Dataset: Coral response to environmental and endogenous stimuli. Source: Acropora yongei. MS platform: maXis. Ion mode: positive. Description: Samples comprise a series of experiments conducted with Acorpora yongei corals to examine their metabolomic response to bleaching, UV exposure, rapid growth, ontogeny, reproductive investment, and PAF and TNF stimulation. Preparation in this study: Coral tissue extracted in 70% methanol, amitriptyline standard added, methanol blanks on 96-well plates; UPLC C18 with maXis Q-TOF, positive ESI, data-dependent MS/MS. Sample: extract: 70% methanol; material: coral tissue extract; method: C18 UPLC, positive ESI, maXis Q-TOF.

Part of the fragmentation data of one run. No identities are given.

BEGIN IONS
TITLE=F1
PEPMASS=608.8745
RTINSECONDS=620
606.3969 8
574.8558 8
561.2996 5
545.4576 6
543.4469 7
534.2170 5
502.8784 6
494.5612 11
425.2711 6
420.9156 6
393.3048 8
385.0450 5
354.9062 7
337.1675 5
337.1419 6
336.9258 13
335.1789 9
283.2800 5
283.2565 9
270.9663 5
268.9457 6
262.8997 8
243.9388 7
226.9476 6
201.9633 6
200.9524 100
158.9672 10
134.9985 5
END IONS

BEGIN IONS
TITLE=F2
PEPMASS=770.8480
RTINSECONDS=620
768.6013 15
702.4304 9
683.7370 9
569.5051 11
568.9116 9
557.7454 10
498.8908 14
494.5852 13
430.9204 22
412.9510 9
408.8966 10
398.0795 10
362.9280 29
353.9283 12
336.9292 12
306.8947 10
294.9377 9
271.1270 9
265.9622 10
243.9388 9
227.9503 10
226.9520 100
185.0752 10
184.1029 12
184.0739 83
181.0819 13
158.9612 32
125.0004 13
END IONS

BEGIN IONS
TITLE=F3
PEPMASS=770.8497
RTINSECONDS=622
768.5836 10
633.4521 10
626.8428 12
530.8896 10
506.8739 11
494.5653 11
439.1414 12
430.9104 34
430.8318 10
407.2948 11
379.9097 10
362.9232 69
358.8560 11
344.2114 11
313.2784 11
295.9548 12
294.9373 36
291.8912 12
279.0840 11
270.9905 11
265.9601 10
228.9581 15
226.9508 100
186.0762 11
185.0795 19
184.0734 99
159.9732 12
158.9630 20
END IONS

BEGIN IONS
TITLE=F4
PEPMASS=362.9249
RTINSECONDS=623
361.2518 18
359.7087 12
249.1846 9
242.0579 18
232.0572 25
231.0699 29
230.0547 18
227.9495 25
226.9505 35
191.1035 26
179.1416 50
170.1665 25
160.9540 15
158.9627 100
123.0805 14
104.9656 21
90.9754 54
END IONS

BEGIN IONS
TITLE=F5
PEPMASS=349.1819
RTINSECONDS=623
349.1834 100
332.1676 6
327.1343 13
321.1598 9
281.1426 14
179.1475 13
137.0917 13
136.1102 12
END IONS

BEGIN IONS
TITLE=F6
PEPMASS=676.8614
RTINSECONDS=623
674.4100 11
673.5512 11
607.3359 14
494.5746 12
489.3394 13
472.8984 16
451.8858 16
410.9702 12
393.2840 13
390.8527 11
366.9044 11
358.1214 11
336.9247 28
323.8741 11
306.2141 15
269.9476 12
268.9447 18
265.9560 10
238.9223 14
235.1933 11
226.9568 15
216.9179 30
201.0513 14
200.9519 100
158.9633 32
135.0049 13
132.9616 17
127.1473 15
END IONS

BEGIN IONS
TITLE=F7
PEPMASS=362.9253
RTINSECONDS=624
361.3799 4
361.3459 10
361.2436 18
361.1757 7
360.2761 9
358.2919 6
331.2732 8
249.1633 8
243.0504 10
234.1330 8
233.1110 7
232.0548 8
230.0703 6
228.9909 7
226.9527 21
206.1118 10
200.9616 7
197.0117 11
182.8966 8
179.1418 10
160.8257 8
158.9632 100
150.1198 4
149.0245 10
121.1017 9
90.9942 6
90.9789 12
END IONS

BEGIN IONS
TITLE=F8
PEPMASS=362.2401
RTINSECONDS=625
362.2434 100
360.3592 8
358.8157 4
358.1299 5
320.1573 14
305.2023 6
293.2027 7
253.1498 10
249.1853 11
242.0524 8
240.0533 7
232.0628 10
230.2454 5
230.1065 14
230.0614 11
227.0286 5
226.9505 11
193.1674 12
179.1454 10
160.0468 10
158.9649 60
137.1364 11
123.0764 10
90.9714 9
END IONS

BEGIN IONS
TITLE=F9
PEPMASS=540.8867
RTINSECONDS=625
538.4797 12
520.5652 8
450.8174 15
422.2595 10
394.3435 8
369.1580 15
363.9267 14
351.1740 8
315.1950 11
304.2435 9
270.9727 16
269.9647 12
268.9683 11
268.9389 11
229.0813 17
226.9489 13
224.9762 11
215.0875 12
201.9528 13
200.9523 100
184.9749 13
163.0695 17
159.9703 17
158.9651 27
136.1128 14
135.0029 13
132.9849 10
129.9974 9
END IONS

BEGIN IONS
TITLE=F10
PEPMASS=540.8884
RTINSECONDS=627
539.2908 11
538.7779 8
538.5839 9
522.8042 11
506.7841 9
481.2198 9
410.3890 9
384.8753 9
352.8941 11
339.1531 8
318.8542 14
280.8854 8
270.9684 15
265.9599 12
226.9591 14
222.9204 11
208.8947 13
201.9516 12
200.9524 100
197.9731 9
194.1249 13
184.8903 10
179.1047 9
174.9397 9
165.0112 14
135.0021 18
132.9890 9
129.9890 10
END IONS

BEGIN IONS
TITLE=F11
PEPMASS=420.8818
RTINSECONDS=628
419.3431 14
418.3982 15
383.0230 11
382.3145 9
363.1778 10
353.2643 10
315.1515 15
309.1216 10
306.1511 12
294.9387 15
284.8987 14
276.1725 10
275.1647 18
263.1632 16
254.1441 10
238.1445 11
226.9473 34
218.9166 16
217.0845 13
216.9226 100
214.9699 13
190.9081 16
163.0791 10
158.9649 51
151.0668 9
129.9882 9
124.0870 13
104.9900 15
END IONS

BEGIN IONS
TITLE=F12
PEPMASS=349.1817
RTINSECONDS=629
349.1821 100
347.1712 14
345.8672 5
288.1697 13
265.1070 9
240.2713 9
228.0393 8
210.9360 8
193.0726 10
148.0755 10
END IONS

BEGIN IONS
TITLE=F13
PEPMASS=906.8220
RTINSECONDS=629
846.8296 17
782.7357 18
658.1765 15
637.0230 23
618.9153 16
572.8362 18
546.8221 17
540.8770 16
503.0678 15
498.8935 56
437.8908 15
430.9136 90
405.9100 20
395.8966 15
379.9211 23
378.9093 21
363.9328 48
362.9203 25
353.9116 21
336.9173 15
312.0254 16
308.2613 18
295.9409 36
243.9434 15
227.9522 15
226.9508 100
158.9625 17
116.1422 17
END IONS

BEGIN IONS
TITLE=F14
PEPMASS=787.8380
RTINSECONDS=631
732.4949 28
731.4941 100
730.4807 19
647.8111 20
556.8865 21
548.0830 21
534.8252 18
515.8777 17
448.9122 21
447.8948 43
442.8810 19
430.9115 17
422.8829 19
421.9054 19
420.7779 27
393.2867 23
379.9156 19
378.9139 34
362.9370 25
325.0237 19
310.9275 24
294.9438 29
255.1503 19
226.9524 51
200.9503 21
184.0744 35
159.1207 21
158.9644 31
END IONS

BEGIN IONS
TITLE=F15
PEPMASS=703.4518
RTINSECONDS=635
703.4528 57
701.4943 6
568.2477 6
505.3322 7
502.4821 6
498.8955 8
494.5506 8
472.9033 6
443.2700 6
430.9116 7
430.8347 7
394.9063 7
373.2007 7
362.9384 19
353.9220 8
326.8884 7
297.1225 6
294.9368 20
291.1122 6
268.9763 6
227.9488 6
226.9501 100
226.9132 8
220.0912 6
172.0976 9
158.9655 16
150.1261 6
140.1489 6
END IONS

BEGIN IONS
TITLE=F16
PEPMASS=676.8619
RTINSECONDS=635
675.3536 9
673.5912 8
522.9849 10
514.8824 9
434.8840 9
407.3578 11
406.9080 13
405.8649 10
404.9146 15
381.2869 12
378.9240 11
370.8745 9
349.2872 8
342.0648 11
336.9283 33
334.0660 9
331.2566 14
322.1740 9
268.9353 9
226.9507 36
216.9216 11
208.8941 10
203.0704 10
201.9627 9
201.9235 10
200.9516 100
158.9638 11
59.0155 13
END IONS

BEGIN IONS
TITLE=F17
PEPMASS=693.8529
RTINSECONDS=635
638.1320 14
561.3284 15
498.8929 16
495.5759 15
483.8896 16
441.2904 13
423.2593 14
404.9233 15
378.9333 15
375.0638 16
363.2186 16
354.8927 17
353.9129 23
326.8884 14
311.9263 16
288.9702 17
285.9226 17
284.9089 18
283.0635 19
265.9625 33
243.9420 15
228.9563 16
226.9511 100
218.9218 28
217.1076 13
216.9200 55
200.9490 48
158.9639 16
END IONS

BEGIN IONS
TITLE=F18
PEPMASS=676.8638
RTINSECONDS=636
631.1299 13
571.2133 12
552.4772 15
545.4503 11
514.8849 16
491.3926 10
475.8346 12
475.4266 11
446.9113 12
418.2394 11
404.9283 11
393.2915 10
380.9654 10
378.9133 9
362.9220 12
343.0086 9
338.9662 12
336.9336 33
320.8616 10
310.2703 11
268.9575 9
268.9313 9
265.9641 16
264.9321 13
226.9531 19
223.0987 13
201.9579 10
200.9504 100
END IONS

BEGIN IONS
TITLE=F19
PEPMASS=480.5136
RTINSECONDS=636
480.5137 100
478.3906 12
478.2905 11
448.1955 13
413.2888 10
411.1674 12
393.2007 12
359.2706 11
311.1999 10
298.3114 14
296.2526 16
295.1438 12
279.0540 11
270.3136 12
266.0898 12
256.2619 12
253.1045 13
230.9184 11
228.2348 13
226.9444 13
219.0007 12
200.9523 12
167.9926 11
163.0715 11
140.9562 13
135.0764 11
121.0619 14
107.9635 16
END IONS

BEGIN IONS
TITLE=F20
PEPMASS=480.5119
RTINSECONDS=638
480.5148 100
464.4781 7
464.2079 5
441.3048 9
417.3371 9
417.2232 8
391.2268 8
372.1649 6
353.1938 10
344.3263 4
343.8021 4
333.2132 7
329.2436 10
293.1476 9
275.1486 9
267.0943 9
257.2536 12
256.2619 18
254.0938 8
243.2795 8
216.9299 9
184.0986 5
169.0469 10
140.9872 9
END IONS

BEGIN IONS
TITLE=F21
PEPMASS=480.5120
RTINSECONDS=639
480.5137 100
478.3440 5
434.7867 8
420.3636 6
413.2777 5
410.4344 5
407.1992 5
398.8811 9
364.4048 7
351.1736 7
350.9611 5
343.1313 7
320.8624 5
290.1740 8
283.3396 7
282.2754 5
257.1358 8
256.2604 20
235.2334 10
229.2467 7
228.2835 11
226.9594 5
218.9274 7
206.8952 8
192.9156 5
190.9278 6
184.9801 10
171.0636 6
END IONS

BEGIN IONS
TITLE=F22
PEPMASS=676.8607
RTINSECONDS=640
674.3328 13
586.5120 15
533.4152 14
447.2823 14
436.9052 18
431.1835 14
425.8937 12
407.0302 12
404.9211 13
378.9178 13
353.0741 18
338.2379 15
337.1335 13
336.9279 40
333.9583 15
320.8676 12
295.9448 14
285.9280 12
270.9819 14
268.9677 11
268.9362 15
266.9706 11
263.1281 14
226.9517 24
216.9209 17
202.9578 13
200.9507 100
158.9574 14
END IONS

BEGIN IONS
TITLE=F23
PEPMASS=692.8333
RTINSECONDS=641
691.1315 15
663.4059 17
559.4839 15
495.5711 14
494.5627 14
420.8856 14
417.9186 15
393.2950 15
379.9218 14
364.2107 14
362.9330 36
353.9106 26
352.8984 36
336.9299 28
323.2371 22
311.9205 14
303.0915 14
295.9482 14
294.9410 39
286.9586 15
285.9280 24
268.9481 24
265.9636 13
226.9508 100
218.9183 33
216.9242 45
200.9502 42
158.9640 34
END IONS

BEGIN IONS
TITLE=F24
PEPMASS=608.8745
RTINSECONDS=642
606.5022 9
606.3845 8
563.4445 6
519.1887 8
494.5743 6
413.2526 6
405.8983 6
382.2213 7
362.9126 10
354.9384 7
337.9339 8
336.9366 7
283.2587 7
283.1816 6
270.8670 7
267.9729 7
266.9899 11
265.9666 6
239.9723 10
233.9070 6
227.9584 9
226.9467 22
211.0316 8
207.0952 10
201.9552 18
200.9497 100
158.9680 9
132.9845 7
END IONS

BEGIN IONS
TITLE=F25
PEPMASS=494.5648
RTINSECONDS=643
494.5649 100
492.2400 1
492.2091 1
477.9512 1
457.3848 1
382.2911 1
377.2339 1
357.1416 1
337.7984 1
321.2004 1
313.1902 1
310.8315 1
282.8969 1
271.3158 1
270.3281 2
268.3051 1
256.9628 1
244.2859 1
243.2916 1
242.2809 2
226.9454 1
218.1916 1
217.1024 1
201.8590 1
193.1225 1
158.9596 1
106.9032 1
95.0843 1
END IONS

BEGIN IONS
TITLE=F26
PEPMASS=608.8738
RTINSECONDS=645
607.3037 11
606.4393 14
605.4351 11
605.3224 11
474.3000 14
471.3574 14
437.2091 13
404.9118 70
401.9438 15
337.9271 19
336.9286 98
335.1451 11
301.9078 13
294.9393 15
289.1509 15
274.8715 17
270.8773 14
269.8759 13
268.9379 15
265.9576 14
253.9987 14
251.0985 19
249.1723 11
243.9381 13
226.9515 60
202.9920 14
200.9499 100
151.1307 19
END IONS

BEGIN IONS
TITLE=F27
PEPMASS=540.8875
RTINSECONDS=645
539.3150 13
538.6543 15
538.5942 13
538.2756 12
510.3486 19
481.2906 18
440.2771 15
406.1716 15
385.1494 13
364.0894 14
294.8807 12
289.1306 17
275.1652 20
270.9788 15
263.2651 20
252.8708 17
235.1325 12
233.1075 17
229.1200 20
226.9515 36
221.1179 18
200.9525 100
199.1204 18
195.0942 13
176.9728 11
158.9603 24
135.0059 23
124.0895 21
END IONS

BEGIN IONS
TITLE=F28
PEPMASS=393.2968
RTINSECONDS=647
393.2955 100
335.2393 28
335.1810 19
226.9468 37
212.9991 42
209.0846 35
174.1300 38
158.9629 51
149.0191 36
137.0264 51
91.9436 21
END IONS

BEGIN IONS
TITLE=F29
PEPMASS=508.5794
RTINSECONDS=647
508.5799 100
506.5622 15
505.3247 14
505.2084 17
451.2342 13
449.2452 12
409.2932 12
372.1721 12
371.1590 15
369.1299 12
365.1907 13
363.2044 18
363.1627 15
281.2091 18
275.2638 11
270.3180 18
270.1207 16
256.2615 7
238.9559 11
238.9252 22
219.1363 19
158.9754 20
158.9579 5
137.1312 19
137.0776 15
99.0784 17
END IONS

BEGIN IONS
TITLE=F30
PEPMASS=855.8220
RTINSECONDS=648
790.5781 12
718.8500 11
669.5085 10
608.8813 10
599.5233 9
583.8737 11
582.8727 23
530.8619 13
514.9005 10
508.4162 9
471.1016 10
447.9029 20
446.9091 12
431.9147 10
430.9187 15
412.4195 9
394.8719 10
379.9137 12
378.9089 19
377.2726 15
336.9287 15
311.9283 16
268.1585 11
243.9408 12
226.9512 100
200.9536 10
174.9477 11
150.1338 14
END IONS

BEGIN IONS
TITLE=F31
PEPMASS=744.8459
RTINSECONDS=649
741.6114 19
729.9943 17
625.5688 15
609.8108 18
566.8801 17
536.8267 18
515.8798 17
514.9084 16
498.8862 15
473.4075 14
472.8980 14
469.9196 15
431.8988 16
404.9160 34
364.8719 15
362.2537 17
337.9490 18
337.9203 17
336.9268 100
323.1155 18
318.8903 15
268.9406 30
265.9622 15
227.9587 15
226.9509 35
201.9583 15
200.9536 74
184.0731 17
END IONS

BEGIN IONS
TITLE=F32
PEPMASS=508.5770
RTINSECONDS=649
508.5817 100
506.5662 7
506.3192 13
506.2834 8
503.1447 8
492.5367 7
487.7958 9
474.8115 8
443.2594 9
430.1924 11
376.1570 11
375.4394 7
372.1535 8
371.1638 11
333.2024 9
325.2009 7
293.2056 12
286.9722 9
271.3065 8
269.1440 13
256.2683 9
251.1237 11
243.9381 7
238.8948 11
226.9532 9
218.9259 9
205.0870 11
171.9391 12
END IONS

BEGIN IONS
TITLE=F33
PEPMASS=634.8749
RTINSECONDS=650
632.5881 5
573.5295 5
568.4412 5
565.3565 7
503.3244 7
471.3583 5
437.2807 8
432.8640 6
430.2016 6
410.8705 7
399.8122 6
389.3837 5
384.8495 7
362.9246 12
351.2860 7
348.2526 9
295.9353 8
294.9364 10
265.1729 7
263.1707 8
249.1570 6
228.8193 5
227.9501 7
226.9507 100
160.0921 6
158.9637 33
149.9516 5
110.1106 7
END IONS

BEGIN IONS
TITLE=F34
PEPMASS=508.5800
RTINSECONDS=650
508.5824 100
506.5638 17
506.3292 12
504.9017 6
504.5485 8
490.3098 8
461.2849 8
393.3049 7
371.1518 10
349.2003 7
325.1944 8
304.0284 8
303.1927 7
294.9398 4
290.7068 8
284.2955 11
270.3216 6
258.2894 6
256.2672 9
255.1136 7
253.3082 10
247.1631 10
243.9448 5
243.1125 7
237.1514 8
217.1178 6
213.1655 11
123.0411 9
END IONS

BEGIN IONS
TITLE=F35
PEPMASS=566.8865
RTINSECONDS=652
565.3696 9
565.3248 9
564.3855 10
564.3240 9
532.3356 10
523.2237 10
497.3315 9
385.2390 9
368.9851 11
363.2656 11
362.9736 10
340.2944 11
340.2026 17
313.2752 11
296.3318 9
295.1032 8
252.8770 13
247.9203 9
238.0097 11
227.9516 12
226.9508 100
218.9274 10
216.9238 11
200.9527 9
159.0158 8
158.9635 98
150.1218 9
90.9756 23
END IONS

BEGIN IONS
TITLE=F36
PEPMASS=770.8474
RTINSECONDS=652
768.8187 9
768.6807 8
708.9995 10
641.8199 12
634.8009 9
564.0073 12
498.9048 16
430.9159 13
430.0932 8
381.2884 9
370.8952 9
363.9335 10
362.9269 57
353.9234 9
295.1476 9
294.9413 13
280.8992 8
267.1202 8
265.9581 8
244.9835 8
232.8948 8
226.9507 100
214.9732 9
200.9513 9
185.0771 12
184.0728 98
158.9584 16
90.9750 9
END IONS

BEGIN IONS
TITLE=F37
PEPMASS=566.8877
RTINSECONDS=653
565.3370 7
564.5514 11
472.3088 8
431.1882 7
393.9955 7
393.1742 7
386.9719 8
385.7788 8
366.9128 8
361.2396 7
361.1526 10
340.2875 7
313.2665 9
311.2570 7
301.2065 9
295.1823 8
294.9407 28
269.1378 7
252.8678 7
251.0798 10
243.9383 9
239.9575 7
239.2366 10
227.9559 9
226.9513 100
159.9635 20
158.9633 83
120.9856 7
END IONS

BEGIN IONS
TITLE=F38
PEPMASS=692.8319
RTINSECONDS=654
664.4426 17
543.1628 15
472.8909 15
455.3284 15
424.2162 15
423.9375 14
420.8918 14
404.9036 17
400.9068 14
362.9271 31
361.0770 16
353.9195 20
352.9066 22
352.8837 15
336.9242 54
327.8300 18
315.0569 18
307.1835 15
285.9402 19
265.9633 19
243.9456 19
227.9559 14
226.9504 100
217.9365 22
216.9236 48
216.0632 16
200.9532 63
158.9615 44
END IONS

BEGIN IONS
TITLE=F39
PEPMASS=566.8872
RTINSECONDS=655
534.8327 8
526.4434 5
463.3000 7
426.9465 6
393.2968 8
362.9287 7
321.1693 7
313.2863 9
311.2115 6
295.9385 8
295.1721 5
294.9410 19
283.2594 7
280.0898 10
275.1227 5
267.1142 6
263.1963 5
252.8711 7
244.9528 6
227.9019 6
226.9520 100
216.9242 6
207.1359 6
200.9587 5
161.1438 7
158.9643 80
END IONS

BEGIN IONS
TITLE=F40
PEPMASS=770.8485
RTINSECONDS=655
710.8249 5
642.8400 7
638.8650 5
526.3339 6
499.9276 6
446.9339 5
446.8960 5
436.8662 8
434.8741 6
430.9093 16
429.8629 7
372.1848 6
371.1527 6
364.9388 7
363.9367 5
362.9239 31
336.9185 6
319.2178 6
296.8636 6
295.9532 9
294.9414 41
271.0643 5
226.9510 100
185.0798 10
184.0737 43
158.9622 10
144.9253 8
90.9771 6
END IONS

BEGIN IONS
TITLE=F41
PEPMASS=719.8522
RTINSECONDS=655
676.7858 19
631.3470 21
615.5455 21
601.1831 22
529.0128 24
488.8344 20
464.8735 21
447.8963 19
445.8869 23
430.9088 21
404.9297 19
362.9250 21
351.1851 19
327.0199 25
311.9224 28
310.9307 56
310.8394 21
295.9488 21
294.9339 43
293.1344 29
270.9890 26
243.9429 53
227.9590 19
226.9529 100
218.9161 23
197.0806 28
191.1067 26
132.9826 22
END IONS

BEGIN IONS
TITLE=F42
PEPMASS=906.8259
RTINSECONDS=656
902.7226 19
845.7753 18
777.8154 16
720.7838 17
711.1031 16
688.8737 15
685.8527 19
634.8426 20
632.7953 16
549.3190 15
498.9684 22
498.8953 56
479.8669 20
478.8647 17
453.8670 17
439.8583 21
437.8738 19
432.9240 15
430.9134 62
379.9131 25
375.9475 17
362.9243 72
336.9223 24
296.9926 17
295.9510 16
243.9403 16
226.9512 100
136.0101 16
END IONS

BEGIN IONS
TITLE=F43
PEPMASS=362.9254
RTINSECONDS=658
319.2135 14
319.1282 15
307.2422 18
305.1320 14
296.3694 19
240.0495 18
232.0602 17
230.0613 26
226.9475 23
179.1459 30
169.1477 22
159.9633 14
158.9641 100
90.9730 23
END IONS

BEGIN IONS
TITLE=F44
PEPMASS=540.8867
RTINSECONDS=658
540.8796 14
405.1651 7
359.8823 13
285.1846 9
270.9753 9
269.0720 10
268.9447 8
267.1396 11
263.1989 10
242.9411 4
227.9585 5
226.9548 9
203.0258 7
202.9549 12
201.9646 15
200.9519 100
180.9527 9
178.9159 11
158.9655 11
135.0032 14
107.9657 9
END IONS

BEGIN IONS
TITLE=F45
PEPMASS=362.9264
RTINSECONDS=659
361.2385 17
361.1478 16
247.1621 17
242.0514 15
232.0599 17
230.0605 16
226.9617 13
215.0341 11
212.0445 20
181.0114 22
179.1470 28
158.9629 100
149.0239 17
141.0885 15
135.0811 13
110.0684 17
90.9769 18
END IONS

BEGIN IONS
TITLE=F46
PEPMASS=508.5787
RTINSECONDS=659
508.5777 100
506.9005 5
506.3047 4
478.2730 5
473.5581 6
438.2615 3
394.2945 3
372.1604 4
371.0517 3
359.8026 5
357.1500 3
335.0970 6
312.8838 3
292.2312 4
275.1514 3
271.7946 4
270.3070 3
257.3010 4
246.1494 3
245.0641 4
243.2760 5
242.2806 3
237.1504 4
232.9187 3
231.0696 3
227.2196 5
177.9639 4
158.9628 12
END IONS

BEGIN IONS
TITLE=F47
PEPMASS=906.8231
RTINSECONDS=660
838.8643 13
790.5446 14
746.6042 12
702.8573 14
699.8342 12
682.8752 17
653.1672 16
651.8404 12
569.8585 17
567.8886 29
566.8824 19
566.7936 13
565.9174 13
558.9041 15
498.9078 32
438.8734 13
437.1952 13
434.8145 13
430.9139 72
364.9359 15
362.9279 100
354.1063 13
311.1367 16
294.9359 29
284.9054 13
226.9522 81
221.1263 13
158.9610 38
END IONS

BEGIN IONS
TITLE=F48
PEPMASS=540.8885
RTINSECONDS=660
538.6392 11
493.5300 9
318.0409 4
310.1651 12
306.8827 10
267.0515 10
239.1651 14
226.9554 8
223.0868 11
203.2553 17
201.9592 11
201.7854 5
200.9834 12
200.9508 100
177.0518 15
158.9628 12
134.9999 15
132.9867 18
129.9927 13
END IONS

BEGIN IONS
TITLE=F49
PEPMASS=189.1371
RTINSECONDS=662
176.0924 9
175.1192 5
174.1242 7
174.1120 9
173.1047 9
171.0974 9
160.1199 9
160.1012 9
159.1046 9
159.0884 7
150.1263 10
149.1198 73
148.1122 11
135.1051 12
135.0996 25
134.0965 100
121.0907 12
120.0745 7
119.0625 8
118.0657 9
END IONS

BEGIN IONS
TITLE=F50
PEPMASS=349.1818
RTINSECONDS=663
349.1801 100
347.2534 9
289.1371 15
283.1651 8
230.0667 14
217.0528 15
213.0197 8
207.0639 12
179.1369 15
149.1092 13
147.0024 9
END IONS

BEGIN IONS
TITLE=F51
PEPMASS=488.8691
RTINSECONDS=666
487.3098 12
487.2261 15
450.3387 15
421.1344 16
420.2405 14
361.1443 13
360.1919 14
351.1357 10
322.3072 19
308.8979 15
306.1687 13
295.1953 11
291.1880 15
290.2277 18
287.0461 14
286.9618 11
249.1154 13
226.9499 33
216.9196 43
200.9508 51
159.9682 21
158.9619 100
149.9413 14
148.9317 31
146.9951 16
134.9956 15
117.0584 19
107.9656 15
END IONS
